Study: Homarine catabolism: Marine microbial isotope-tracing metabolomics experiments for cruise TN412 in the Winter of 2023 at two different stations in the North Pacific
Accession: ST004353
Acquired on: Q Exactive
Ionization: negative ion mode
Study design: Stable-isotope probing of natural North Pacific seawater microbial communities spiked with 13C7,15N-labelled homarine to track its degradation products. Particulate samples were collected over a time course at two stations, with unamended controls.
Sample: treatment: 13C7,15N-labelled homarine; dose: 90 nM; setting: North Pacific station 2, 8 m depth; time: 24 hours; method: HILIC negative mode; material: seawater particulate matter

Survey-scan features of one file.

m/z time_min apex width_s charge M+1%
152.046 7.25 1.5e5 8 - -
239.105 7.25 1.0e5 24 - -
90.027 7.25 9.2e4 15 - -
137.054 7.25 6.8e4 21 - -
135.038 7.25 6.1e4 52 - -
64.005 7.25 5.6e4 11 - -
164.065 7.25 5.4e4 58 - -
135.030 7.27 1.6e5 31 - -
283.907 7.27 4.7e4 7 - -
192.089 7.27 4.6e4 15 - -
190.062 7.27 4.6e4 9 - -
164.057 7.28 5.8e4 48 - -
100.003 7.28 5.3e4 23 - -
356.885 7.30 6.5e4 9 - -
272.019 7.30 5.7e4 20 - -
141.030 7.30 5.7e4 10 - -
824.726 7.30 4.7e4 11 - -
109.941 7.30 4.6e4 22 - -
158.055 7.31 8.7e4 12 - -
154.061 7.31 7.6e4 11 - -
223.074 7.31 6.9e4 16 - -
129.091 7.31 5.7e4 12 - -
187.081 7.31 5.5e4 36 - -
149.071 7.31 5.3e4 59 - -
153.030 7.31 5.3e4 19 - -
85.003 7.31 5.2e4 12 - -
217.084 7.31 5.1e4 8 - -
185.046 7.31 5.0e4 10 - -
175.098 7.31 4.7e4 41 - -
217.073 7.31 4.6e4 10 - -
214.081 7.34 1.3e5 30 - -
116.034 7.34 8.2e4 97 - -
96.959 7.34 7.2e4 80 - -
100.998 7.34 5.8e4 7 - -
92.013 7.34 5.8e4 11 - -
96.032 7.34 5.0e4 17 - -
218.068 7.34 4.8e4 17 - -
61.011 7.34 4.6e4 7 - -
162.030 7.36 6.5e4 32 - -
66.017 7.36 6.2e4 16 - -
